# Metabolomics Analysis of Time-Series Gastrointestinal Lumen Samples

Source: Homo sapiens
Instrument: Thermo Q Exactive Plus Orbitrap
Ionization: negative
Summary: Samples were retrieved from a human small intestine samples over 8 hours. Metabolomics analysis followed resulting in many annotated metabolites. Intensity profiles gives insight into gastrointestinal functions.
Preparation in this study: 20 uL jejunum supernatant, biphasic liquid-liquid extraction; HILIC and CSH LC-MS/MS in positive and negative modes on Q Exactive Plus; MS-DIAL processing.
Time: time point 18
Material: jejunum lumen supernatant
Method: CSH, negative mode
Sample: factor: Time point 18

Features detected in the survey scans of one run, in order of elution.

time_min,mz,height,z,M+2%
7.57,212.0480,2.0e5,-,-
7.57,344.9293,1.8e5,-,-
7.57,171.1376,1.6e5,-,-
7.57,220.9948,1.1e5,-,-
7.57,139.0054,3.5e5,-,-
7.58,440.9966,1.3e5,-,-
7.58,557.4921,1.3e5,-,-
7.58,447.2171,1.1e5,-,-
7.58,129.0905,7.8e4,-,-
7.59,655.5504,1.9e5,-,-
7.59,316.9833,6.4e4,-,-
7.60,135.0341,2.3e5,-,-
7.60,284.9895,2.0e5,-,-
7.60,126.0909,1.1e5,-,-
7.60,414.8860,1.1e5,-,-
7.63,137.0259,1.7e5,-,-
7.65,212.1001,2.1e5,-,-
7.65,138.0181,9.6e4,-,-
7.66,156.9420,1.8e5,-,-
7.66,214.0648,1.4e5,-,-
7.66,398.9859,6.3e4,-,-
7.67,426.9804,6.4e4,-,-
7.67,194.9874,6.7e4,-,-
7.68,469.0275,1.1e5,-,-
7.68,212.0483,1.9e5,-,-
7.68,119.9453,6.4e4,-,-
7.68,114.9347,6.4e4,-,-
7.69,215.0808,9.4e4,-,-
7.69,211.0661,6.5e4,-,-
7.69,137.0259,1.7e5,-,-
7.69,242.9844,6.7e4,-,-
7.70,292.8905,2.6e5,-,-
7.70,508.3479,1.2e5,-,-
7.70,215.0814,1.1e5,-,-
7.71,135.0343,2.5e5,-,-
7.71,276.9421,1.7e5,-,-
7.71,188.9703,9.7e4,-,-
7.71,682.5891,6.6e4,-,-
7.72,657.5771,1.3e5,-,-
7.73,212.0550,3.7e5,-,-
7.73,211.2264,2.4e5,-,-
7.73,140.9997,7.0e5,-,-
7.73,683.5933,1.1e5,-,-
7.73,269.0877,1.0e5,-,-
7.74,212.0517,2.0e5,-,-
7.74,137.0260,1.9e5,-,-
7.74,196.0238,1.1e5,-,-
7.75,656.5741,2.6e5,-,-
7.75,680.6179,1.4e5,-,-
7.76,658.5722,1.2e5,-,-
7.76,413.0017,6.4e4,-,-
7.76,143.0697,1.1e5,-,-
7.77,439.2821,1.3e5,-,-
7.77,322.9474,1.2e5,-,-
7.77,269.2478,1.1e5,-,-
7.78,507.3725,1.4e5,-,-
7.78,394.2618,1.1e5,-,-
7.79,212.1342,6.7e5,-,-
7.80,148.1116,1.5e5,-,-
7.81,115.9191,1.2e5,-,-
7.81,137.0258,1.5e5,-,-
7.81,256.0819,1.1e5,-,-
7.81,159.1012,6.5e4,-,-
7.82,398.9860,1.3e5,-,-
7.82,464.9168,6.5e4,-,-
7.82,577.4129,2.6e5,-,-
7.82,705.5509,1.8e5,-,-
7.82,434.3373,1.3e5,-,-
7.82,213.0147,7.8e4,-,-
7.83,819.6373,6.4e4,-,-
7.84,157.0855,1.4e5,-,-
7.85,139.0054,3.6e5,-,-
7.85,118.0282,2.2e5,-,-
7.85,344.1345,1.5e5,-,-
7.86,316.9831,1.5e5,-,-
7.86,212.0958,1.5e5,-,-
7.86,483.3266,1.3e5,-,-
7.86,486.8986,1.1e5,-,-
7.86,215.0811,8.1e4,-,-
7.86,455.0123,1.4e5,-,-
7.86,142.0394,6.3e4,-,-
7.88,188.9703,1.1e5,-,-
7.89,440.9964,1.4e5,-,-
7.90,492.3609,2.1e5,-,-
7.90,212.0993,1.7e5,-,-
7.90,404.8958,1.7e5,-,-
7.90,135.0342,1.6e5,-,-
7.90,439.2822,1.5e5,-,-
7.90,482.3312,1.5e5,-,-
7.90,186.1125,1.2e5,-,-
7.90,819.6377,1.1e5,-,-
7.90,262.9263,6.4e4,-,-
7.90,256.9560,6.3e4,-,-
7.91,398.9858,1.3e5,-,-
7.91,137.0260,1.7e5,-,-
7.93,212.0382,1.2e5,-,-
7.93,334.1056,6.5e4,-,-
7.94,212.0549,4.6e5,-,-
7.95,212.0960,2.3e5,-,-
7.95,140.9858,1.3e5,-,-
7.95,135.0343,2.4e5,-,-
7.95,478.9325,1.1e5,-,-
7.97,404.9504,9.9e4,-,-
7.97,379.2673,8.3e4,-,-
7.97,279.2318,6.5e4,-,-
7.97,620.4616,6.3e4,-,-
7.98,140.9843,1.7e5,-,-
7.99,212.9267,3.1e5,-,-
8.00,211.2260,3.0e5,-,-
8.00,426.9320,2.0e5,-,-
8.00,214.0648,1.2e5,-,-
8.00,218.9626,1.0e5,-,-
8.00,215.0808,1.2e5,-,-
8.00,119.0235,1.1e5,-,-
8.01,256.0819,6.4e4,-,-
8.02,116.9269,1.2e5,-,-
8.02,269.0874,1.2e5,-,-
8.03,137.0260,1.6e5,-,-
8.03,116.0239,1.1e5,-,-
8.04,215.0809,7.9e4,-,-
8.06,670.5896,2.2e5,1,-
8.06,482.3316,1.2e5,-,-
8.06,694.6344,1.2e5,-,-
8.06,211.0660,6.3e4,-,-
8.07,199.1693,1.3e5,-,-
8.08,263.0119,1.1e5,-,-
8.08,215.0669,7.4e4,-,-
8.08,129.0905,7.1e4,-,-
8.08,352.9766,6.8e4,-,-
8.08,141.0217,1.3e5,-,-
8.09,141.0089,1.5e5,-,-
8.09,316.9834,1.1e5,-,-
8.10,215.0811,1.1e5,-,-
8.10,116.0238,6.5e4,-,-
8.11,192.9572,1.2e5,-,-
8.13,215.0814,1.1e5,-,-
8.14,160.9722,6.2e4,-,-
8.14,135.0343,2.6e5,-,-
8.14,137.0259,2.2e5,-,-
8.14,262.9263,1.2e5,-,-
8.14,146.9643,1.1e5,-,-
8.14,394.2868,6.7e4,-,-
8.15,344.1343,1.4e5,-,-
8.16,447.2171,1.2e5,-,-
8.17,212.0993,2.3e5,-,-
8.17,176.9822,1.4e5,-,-
8.17,141.0218,1.4e5,-,-
8.17,220.0188,1.2e5,-,-
8.17,213.0147,7.4e4,-,-
8.17,212.9265,2.7e5,-,-
8.17,211.2262,2.5e5,-,-
8.18,224.0220,1.0e5,-,-
8.19,198.0581,2.3e5,-,-
8.20,426.9809,1.2e5,-,-
8.20,278.9378,6.9e4,-,-
8.20,239.0949,6.5e4,-,-
8.21,439.2825,1.3e5,-,-
8.21,420.3216,1.1e5,-,-
8.22,398.9857,1.2e5,-,-
8.23,188.9703,1.1e5,-,-
8.23,218.9625,1.1e5,-,-
8.24,213.1330,1.5e5,-,-
8.24,256.0820,1.1e5,-,-
8.26,297.9966,1.3e5,-,-
8.26,469.0273,1.1e5,-,-
8.27,135.0343,2.3e5,-,-
8.28,118.0282,2.3e5,-,-
8.29,310.9013,1.7e5,-,-
8.29,507.3719,1.5e5,-,-
8.29,215.0810,1.0e5,-,-
8.29,212.0131,5.2e5,-,-
8.29,269.2479,1.3e5,-,-
8.30,212.9266,2.7e5,-,-
8.30,211.2255,2.4e5,-,-
8.30,159.1012,6.7e4,-,-
8.31,156.9420,1.4e5,-,-
8.32,154.9947,6.8e4,-,-
8.32,212.0483,2.0e5,-,-
8.33,135.0343,2.1e5,-,-
8.34,137.0260,2.3e5,-,-
8.34,418.9117,1.7e5,-,-
8.34,684.6050,1.5e5,-,-
8.34,352.9767,1.2e5,-,-
8.34,300.0085,6.5e4,-,-
8.34,500.9143,6.3e4,-,-
8.34,136.9896,1.1e5,-,-
8.34,274.9709,6.5e4,-,-
8.36,486.8989,1.3e5,-,-
8.37,140.9998,7.2e5,-,-
8.37,140.9839,1.9e5,-,-
8.37,334.1055,1.1e5,-,-
8.37,188.9703,6.5e4,-,-
8.38,483.3265,1.4e5,-,-
8.38,215.0809,9.3e4,-,-
8.39,212.0474,1.6e5,-,-
8.39,370.2430,1.2e5,-,-
8.39,363.2564,6.4e4,-,-
8.40,220.9948,1.5e5,-,-
8.40,114.9346,6.3e4,-,-
8.41,492.3608,1.6e5,-,-
8.41,233.9229,1.4e5,-,-
8.41,116.9269,1.3e5,-,-
8.41,256.9560,1.1e5,-,-
8.41,494.9194,6.9e4,-,-
8.43,126.0908,1.8e5,-,-
8.43,218.9625,1.2e5,-,-
8.43,142.0033,6.5e4,-,-
8.44,135.0343,2.6e5,-,-
8.44,154.9947,7.1e4,-,-
8.44,140.9847,2.1e5,-,-
8.44,448.9954,1.4e5,-,-
8.44,138.0181,1.3e5,-,-
8.45,398.9853,1.3e5,-,-
8.45,263.0118,1.2e5,-,-
8.45,274.9708,7.0e4,-,-
8.45,129.0541,6.3e4,-,-
8.45,135.0343,2.2e5,-,-
8.45,141.0089,1.7e5,-,-
8.45,212.0391,9.7e4,-,-
8.45,159.1012,6.8e4,-,-
8.45,292.9451,6.7e4,-,-
8.46,212.0993,2.1e5,-,-
8.46,344.9293,2.0e5,-,-
8.46,310.9011,1.6e5,-,-
8.46,213.1354,1.5e5,-,-
8.46,382.9142,1.2e5,-,-
8.46,213.0145,1.2e5,-,-
8.46,224.0220,8.3e4,-,-
8.46,215.0812,6.3e4,-,-
8.47,141.0468,1.8e5,-,-
8.47,248.9962,1.1e5,-,-
8.48,316.1033,1.8e5,-,-
8.48,434.9796,1.1e5,-,-
8.48,374.0128,6.4e4,-,-
8.48,212.0212,6.4e5,-,-
8.48,232.9781,1.8e5,-,-
8.49,373.0456,1.2e5,-,-
8.49,142.0395,6.8e4,-,-
8.49,114.9347,6.7e4,-,-
8.50,215.0812,7.0e4,-,-
8.51,211.2262,2.9e5,-,-
8.51,256.0821,6.9e4,-,-
8.51,146.9643,6.9e4,-,-
8.52,286.1109,1.2e5,-,-
8.52,141.0449,1.9e5,-,-
8.53,359.1526,1.3e5,-,-
8.54,212.0959,1.9e5,-,-
8.54,413.0020,1.4e5,-,-
8.56,212.0516,2.4e5,-,-
8.56,322.8931,1.1e5,-,-
8.56,135.0343,2.8e5,-,-
8.56,201.4852,1.4e5,-,-
8.56,174.9910,7.0e4,-,-
8.56,370.2425,7.0e4,-,-
8.56,239.0949,6.4e4,-,-
8.57,137.0258,2.2e5,-,-
8.57,270.9743,6.4e4,-,-
8.58,292.9450,1.2e5,-,-
8.58,157.0105,1.2e5,-,-
8.58,292.0098,6.3e4,-,-
8.59,159.9775,6.7e4,-,-
8.61,215.0812,6.6e4,-,-
8.62,212.0959,2.7e5,-,-
8.62,213.0204,1.7e5,-,-
8.62,297.9966,1.3e5,-,-
8.62,414.8859,1.2e5,-,-
8.64,196.0237,1.7e5,-,-
8.64,215.0669,6.8e4,-,-
8.64,211.0661,6.4e4,-,-
8.64,279.2318,6.3e4,-,-
8.65,218.9624,7.3e4,-,-
8.65,286.1107,7.2e4,-,-
8.66,173.9561,2.3e5,-,-
8.66,284.2667,1.5e5,-,-
8.66,777.5909,1.1e5,-,-
8.66,404.9505,6.6e4,-,-
8.66,246.9802,1.1e5,-,-
8.66,383.1736,6.6e4,-,-
8.67,188.9703,1.6e5,-,-
8.67,370.2428,1.1e5,-,-
8.68,292.8905,2.1e5,-,-
8.68,316.9836,1.5e5,-,-
8.68,494.9199,1.2e5,-,-
8.68,192.9571,7.0e4,-,-
8.68,116.9269,1.5e5,-,-
8.68,143.9898,6.8e4,-,-
8.69,300.0085,1.2e5,-,-
8.69,256.9561,7.2e4,-,-
8.70,370.8677,1.3e5,-,-
8.71,201.0242,2.2e5,-,-
8.71,412.9167,1.2e5,-,-
8.71,235.9786,6.9e4,-,-
8.71,394.2864,6.4e4,-,-
8.71,619.4600,3.5e5,-,-
8.71,379.2673,1.4e5,-,-
8.71,270.9742,6.2e4,-,-
8.72,129.0906,1.2e5,-,-
8.72,482.3320,1.1e5,-,-
8.72,363.2562,6.9e4,-,-
8.72,537.0154,6.2e4,-,-
8.73,142.0394,6.6e4,-,-
8.74,119.0235,6.7e4,-,-
8.74,348.9650,6.5e4,-,-
8.74,212.9269,2.5e5,-,-
8.74,115.9191,1.4e5,-,-
8.74,159.9773,1.0e5,-,-
8.76,141.0214,1.9e5,-,-
8.76,620.4620,1.5e5,-,-
8.76,334.1056,1.2e5,-,-
8.76,146.9644,1.4e5,-,-
8.76,352.9767,1.4e5,-,-
8.76,226.0534,7.2e4,-,-
8.77,232.9781,1.5e5,-,-
8.77,192.9572,1.2e5,-,-
8.78,292.9452,9.4e4,-,-
8.78,427.0172,6.7e4,-,-
8.79,316.9770,1.3e5,-,-
8.79,262.9266,1.3e5,-,-
8.79,445.3528,1.1e5,-,-
8.79,256.0819,1.1e5,-,-
8.79,212.0517,2.1e5,-,-
8.79,215.0812,1.1e5,-,-
8.79,213.0150,8.3e4,-,-
8.79,352.9281,7.1e4,-,-
8.79,246.9801,7.0e4,-,-
8.81,135.0344,2.0e5,-,-
8.81,577.4132,1.4e5,-,-
8.81,322.9476,1.4e5,-,-
8.81,138.0180,1.3e5,-,-
8.81,414.8860,1.2e5,-,-
8.81,322.8928,6.5e4,-,-
8.81,478.9324,6.3e4,-,-
8.82,171.1376,1.8e5,-,-
8.82,288.9081,1.1e5,-,-
8.83,434.9797,6.6e4,-,-
8.83,220.0191,6.6e4,-,-
8.84,270.9741,1.2e5,-,-
8.84,348.9649,1.2e5,-,-
8.84,297.9966,6.7e4,-,-
8.85,507.3734,1.6e5,-,-
8.85,359.1515,1.2e5,-,-
8.85,213.0232,1.1e5,-,-
8.85,282.2510,9.8e4,-,-
8.87,140.9849,2.4e5,-,-
8.87,141.0219,2.0e5,-,-
8.87,819.6379,1.6e5,-,-
8.87,278.9377,1.3e5,-,-
8.87,778.5928,7.0e4,-,-
8.88,143.0232,6.7e4,-,-
8.88,404.9503,6.3e4,-,-
8.89,374.8934,1.2e5,-,-
8.89,226.0535,6.6e4,-,-
8.89,279.2319,6.3e4,-,-
8.90,246.9802,1.0e5,-,-
8.91,141.0470,2.1e5,-,-
8.91,297.1521,7.4e4,-,-
8.91,374.0127,7.2e4,-,-
8.91,288.0296,1.6e5,-,-
8.91,300.9111,1.5e5,-,-
8.91,220.9592,6.4e4,-,-
8.93,212.9264,2.8e5,-,-
8.93,212.0959,2.2e5,-,-
8.93,777.5906,1.4e5,-,-
8.93,420.3218,1.2e5,-,-
8.93,482.3319,1.1e5,-,-
8.93,114.9347,6.7e4,-,-
8.94,213.1356,1.4e5,-,-
8.94,316.9839,1.0e5,-,-
8.95,212.0482,2.0e5,-,-
8.95,141.0087,1.6e5,-,-
8.95,217.0380,1.4e5,-,-
8.95,537.0146,6.6e4,-,-
8.95,239.0947,1.3e5,-,-
8.95,159.1012,1.3e5,-,-
8.96,176.9823,1.9e5,-,-
8.96,232.9643,1.0e5,-,-
8.96,465.3245,6.7e4,-,-
8.97,212.9260,2.8e5,-,-
8.97,211.2267,2.6e5,-,-
8.97,212.0517,2.0e5,-,-
8.97,166.9822,7.3e4,-,-
8.98,394.2865,1.3e5,-,-
8.98,508.3481,6.2e4,-,-
8.99,121.0279,1.3e5,-,-
8.99,256.0818,1.1e5,-,-
9.00,287.9934,2.3e5,-,-
9.00,332.9947,1.3e5,-,-
9.00,450.3136,1.3e5,-,-
9.00,705.5510,1.2e5,-,-
9.00,434.9794,1.1e5,-,-
9.01,394.2615,1.2e5,-,-
9.01,352.9280,6.7e4,-,-
9.01,269.2478,6.6e4,-,-
9.02,262.9755,6.5e4,-,-
9.03,387.0615,7.4e4,-,-
9.04,316.9836,1.6e5,-,-
9.04,777.5900,1.4e5,-,-
9.05,413.0017,1.7e5,-,-
9.05,141.0089,2.0e5,-,-
9.05,292.9451,1.2e5,-,-
